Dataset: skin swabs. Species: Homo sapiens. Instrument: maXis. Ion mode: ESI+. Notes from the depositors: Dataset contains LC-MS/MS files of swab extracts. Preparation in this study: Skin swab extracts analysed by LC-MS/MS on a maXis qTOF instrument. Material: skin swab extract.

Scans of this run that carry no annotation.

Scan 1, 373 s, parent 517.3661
- Intense [above 30% of base peak]: 517.370
- Moderate [10-30%]: 227.198
- Faint [below 10%]: 110.066; 133.083; 167.104; 169.091; 173.095; 191.099; 221.140; 228.196; 239.145; 243.104; 255.153; 257.135; 259.166; 299.165; 380.317; 391.228; 397.198; 403.232; 435.221; 439.381; 453.304; 455.262; 460.286; 471.355; 515.207; 515.273

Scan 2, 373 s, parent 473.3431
- Intense [above 30% of base peak]: 473.346
- Moderate [10-30%]: 187.149
- Faint [below 10%]: 121.098; 125.096; 125.124; 131.085; 173.131; 189.163; 190.124; 197.140; 203.178; 205.160; 227.195; 249.175; 269.167; 274.242; 279.944; 291.203; 293.209; 349.116; 377.225; 408.333; 431.163; 437.344; 457.127; 457.680; 471.312; 471.356

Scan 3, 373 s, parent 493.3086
- Intense [above 30% of base peak]: 493.313
- Moderate [10-30%]: 89.058; 135.114; 149.132; 203.176; 205.157; 227.193; 240.233; 245.131; 249.049; 254.173; 256.214; 267.181; 271.225; 300.205; 306.207; 341.215; 351.229; 412.349; 421.340; 424.200; 445.073; 445.263; 448.362; 465.211; 465.257; 476.354; 484.332

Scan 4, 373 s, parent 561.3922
- Intense [above 30% of base peak]: 87.042; 193.109; 227.200; 445.362; 559.391; 561.392
- Moderate [10-30%]: 81.067; 109.100; 133.086; 147.063; 147.096; 198.132; 265.198; 287.140; 311.136; 337.300; 357.203; 359.208; 359.799; 401.215; 407.170; 417.125; 449.043; 465.365; 515.116; 535.224; 547.340; 558.648

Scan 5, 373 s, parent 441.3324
- Intense [above 30% of base peak]: 195.125; 363.307; 439.355; 441.336
- Moderate [10-30%]: 99.043; 107.085; 118.083; 121.099; 133.101; 137.128; 165.131; 170.016; 185.126; 203.178; 204.177; 205.193; 227.192; 229.195; 249.186; 249.213; 297.266; 343.396; 357.274; 364.308; 395.321; 423.244; 425.338; 425.372

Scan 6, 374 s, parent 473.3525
- Intense [above 30% of base peak]: 227.199; 437.343; 455.351
- Moderate [10-30%]: 103.076; 121.098; 175.108; 191.174; 203.169; 207.171; 222.156; 228.136; 228.201; 247.175; 267.202; 438.342; 456.368; 471.350
- Faint [below 10%]: 87.078; 135.113; 159.124; 183.174; 206.192; 235.204; 239.165; 253.226; 358.281; 359.276; 442.293

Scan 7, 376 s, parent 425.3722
- Intense [above 30% of base peak]: 227.198; 255.207; 268.231; 273.241; 313.185; 407.329; 408.338
- Moderate [10-30%]: 83.084; 111.083; 133.079; 173.132; 183.117; 200.148; 205.088; 207.177; 212.155; 215.172; 219.126; 243.199; 256.221; 276.149; 315.178; 347.165; 347.194; 366.198; 367.297; 407.277; 423.219

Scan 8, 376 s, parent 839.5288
- Intense [above 30% of base peak]: 839.536
- Moderate [10-30%]: 531.253
- Faint [below 10%]: 131.073; 133.090; 209.108; 275.148; 319.218; 336.128; 349.329; 365.199; 367.293; 377.190; 393.220; 441.294; 449.255; 517.278; 529.229; 529.385; 536.746; 556.336; 577.347; 639.342; 640.331; 640.501; 835.612; 836.567; 836.611; 837.572

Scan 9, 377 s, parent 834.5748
- Intense [above 30% of base peak]: 227.198; 834.582
- Moderate [10-30%]: 109.098; 177.114; 228.204; 271.222; 335.252; 441.359; 531.255; 532.263; 625.346; 737.523; 831.533
- Faint [below 10%]: 133.079; 147.062; 167.104; 351.995; 390.243; 441.194; 442.292; 512.332; 514.352; 663.297; 726.412; 751.472; 776.353; 831.491; 832.038

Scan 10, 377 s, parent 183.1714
- Intense [above 30% of base peak]: 85.099; 95.084; 97.100; 109.097; 183.171
- Moderate [10-30%]: 81.068; 83.083; 96.087; 109.027; 113.128; 123.114; 130.939; 141.957; 165.159
- Faint [below 10%]: 85.066; 97.963; 97.990

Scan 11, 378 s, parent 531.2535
- Intense [above 30% of base peak]: 531.256
- Moderate [10-30%]: 529.316
- Faint [below 10%]: 87.041; 115.030; 134.087; 149.093; 149.132; 154.055; 165.082; 175.090; 177.106; 195.120; 199.119; 224.153; 227.037; 228.117; 237.124; 247.125; 247.204; 254.249; 292.229; 411.302; 414.027; 428.301; 451.357; 452.360; 452.412; 475.209

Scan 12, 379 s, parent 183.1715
- Intense [above 30% of base peak]: 85.098; 95.083
- Moderate [10-30%]: 81.074; 82.082; 83.098; 109.101; 115.057; 123.110; 139.039; 159.964; 164.978; 165.162; 183.173
- Faint [below 10%]: 86.101; 112.106; 141.959; 142.977; 161.039

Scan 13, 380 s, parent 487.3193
- Intense [above 30% of base peak]: 487.320
- Moderate [10-30%]: 485.287
- Faint [below 10%]: 87.040; 89.057; 121.064; 133.083; 165.087; 177.109; 209.111; 221.140; 453.332; 485.786

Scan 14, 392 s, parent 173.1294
- Intense [above 30% of base peak]: 173.131
- Moderate [10-30%]: 131.083
- Faint [below 10%]: 91.056; 131.922; 131.999

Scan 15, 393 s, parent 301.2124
- Intense [above 30% of base peak]: 133.100; 173.130; 178.092; 191.111; 211.196; 283.205; 285.240
- Moderate [10-30%]: 123.115; 131.082; 135.115; 139.109; 146.062; 157.103; 159.110; 160.118; 171.091; 174.129; 179.103; 205.194; 213.168; 220.984; 241.201; 249.167; 253.148; 255.206; 256.214; 257.144; 281.187

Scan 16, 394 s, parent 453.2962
- Intense [above 30% of base peak]: 151.074; 177.109; 193.119; 199.150; 215.176; 261.186; 283.170; 453.297
- Moderate [10-30%]: 89.062; 147.115; 163.112; 186.945; 197.130; 209.081; 227.198; 247.167; 284.179; 285.177; 315.230; 329.162; 338.238; 361.284; 365.079; 407.293; 427.351; 435.234; 435.323; 437.332

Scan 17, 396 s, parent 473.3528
- Intense [above 30% of base peak]: 109.098; 121.093; 127.109; 161.134; 189.165; 219.207; 221.155; 253.141; 254.171; 257.221; 284.187; 377.317; 397.317; 425.371; 427.346; 428.359; 437.339; 445.365; 455.347; 471.338
- Moderate [10-30%]: 123.126; 253.184; 268.195; 289.186; 319.267; 345.274; 412.298; 434.170

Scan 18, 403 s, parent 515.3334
- Intense [above 30% of base peak]: 121.049; 359.205; 417.230; 451.258; 469.343; 471.367; 481.347; 499.362; 513.363; 515.329
- Moderate [10-30%]: 89.054; 133.087; 163.146; 165.085; 175.144; 188.158; 189.156; 217.101; 253.207; 284.265; 293.224; 411.322; 414.755; 415.173; 418.240; 421.350; 425.717; 455.296

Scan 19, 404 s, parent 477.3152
- Intense [above 30% of base peak]: 477.318
- Moderate [10-30%]: 177.112; 475.307; 475.810
- Faint [below 10%]: 81.067; 87.049; 89.058; 110.103; 113.057; 133.052; 133.082; 137.133; 149.131; 155.100; 192.177; 215.116; 238.158; 241.228; 243.154; 257.139; 341.281; 359.298; 360.299; 378.298; 433.211; 437.297; 457.358; 475.234

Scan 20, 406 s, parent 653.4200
- Intense [above 30% of base peak]: 653.424
- Faint [below 10%]: 117.123; 175.147; 177.108; 185.187; 191.122; 221.133; 227.200; 254.055; 255.285; 274.128; 295.135; 347.165; 375.215; 391.195; 433.219; 455.122; 481.356; 553.300; 568.919; 571.212; 575.409; 577.424; 597.276; 609.200; 611.311; 650.445; 650.951

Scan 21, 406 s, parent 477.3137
- Intense [above 30% of base peak]: 359.296; 475.307; 477.319
- Moderate [10-30%]: 83.082; 341.277; 458.400; 475.812
- Faint [below 10%]: 89.061; 103.081; 108.088; 169.192; 175.111; 240.958; 299.015; 320.300; 329.241; 342.285; 360.295; 361.296; 376.322; 381.311; 384.236; 395.746; 407.245; 429.281; 439.362; 457.290; 457.372

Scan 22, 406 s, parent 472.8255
- Intense [above 30% of base peak]: 89.057; 133.087; 177.115; 315.178; 373.210; 455.342; 472.829
- Moderate [10-30%]: 93.067; 103.075; 148.119; 163.150; 171.173; 187.127; 199.151; 199.172; 203.180; 233.103; 254.141; 255.214; 276.150; 327.204; 339.267; 351.201; 409.964; 437.248; 437.341; 438.340; 453.338

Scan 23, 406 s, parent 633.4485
- Intense [above 30% of base peak]: 633.454
- Faint [below 10%]: 133.083; 147.101; 171.171; 174.122; 187.113; 195.059; 215.193; 221.135; 236.213; 239.082; 288.256; 314.250; 327.252; 331.256; 405.222; 467.771; 490.277; 513.371; 516.344; 530.388; 552.326; 553.355; 553.504; 554.418; 574.311; 631.383; 631.728

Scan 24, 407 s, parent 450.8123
- Intense [above 30% of base peak]: 101.060; 133.080; 155.100; 205.137; 261.146; 341.706; 342.204; 348.726; 349.718; 351.195; 352.215; 352.703; 450.814
- Moderate [10-30%]: 95.084; 97.062; 107.087; 133.114; 203.156; 243.147; 281.188; 290.151; 318.701; 321.238; 340.212; 341.199; 362.219; 367.294; 369.771

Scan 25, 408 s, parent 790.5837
- Intense [above 30% of base peak]: 790.583
- Moderate [10-30%]: 133.083; 177.110
- Faint [below 10%]: 89.051; 121.063; 131.066; 134.085; 178.109; 221.137; 221.156; 260.233; 275.031; 313.226; 329.240; 351.232; 355.215; 371.233; 387.250; 547.320; 591.351; 605.353; 671.356; 705.492; 755.579; 787.426; 788.502; 788.595; 788.963

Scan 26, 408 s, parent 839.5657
- Intense [above 30% of base peak]: 839.567
- Faint [below 10%]: 219.151; 240.059; 347.181; 351.181; 361.200; 385.094; 405.181; 405.213; 409.272; 433.308; 502.040; 528.460; 537.240; 554.015; 589.432; 635.343; 673.290; 681.735; 721.126; 779.569; 781.572; 829.753; 833.892; 835.560; 835.651; 837.423; 837.545

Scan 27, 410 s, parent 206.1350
- Intense [above 30% of base peak]: 114.060; 153.109; 170.117; 188.126; 189.133

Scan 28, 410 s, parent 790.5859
- Intense [above 30% of base peak]: 177.107; 389.269; 790.585
- Moderate [10-30%]: 175.095; 221.139; 228.121; 271.115; 289.119; 334.834; 379.288; 424.353; 425.201; 427.210; 473.341; 485.174; 552.260; 591.341; 664.455; 707.479; 709.299; 731.200; 781.405; 787.466; 788.482; 788.567
- Faint [below 10%]: 663.457; 748.304; 786.435

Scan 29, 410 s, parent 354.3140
- Intense [above 30% of base peak]: 331.300; 354.318
- Moderate [10-30%]: 101.035; 116.105; 145.125; 148.981; 165.103; 187.037; 217.175; 313.293; 335.270
- Faint [below 10%]: 161.046; 181.192; 202.176; 285.069; 318.193; 332.288; 332.311; 337.304; 349.318; 352.277; 352.362

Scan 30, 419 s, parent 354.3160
- Intense [above 30% of base peak]: 354.319
- Moderate [10-30%]: 95.081; 99.131; 313.287; 331.297; 332.296; 335.308
- Faint [below 10%]: 99.021; 101.044; 117.071; 247.168; 249.250; 308.245; 333.303; 335.237; 337.323; 338.295; 349.332; 352.328
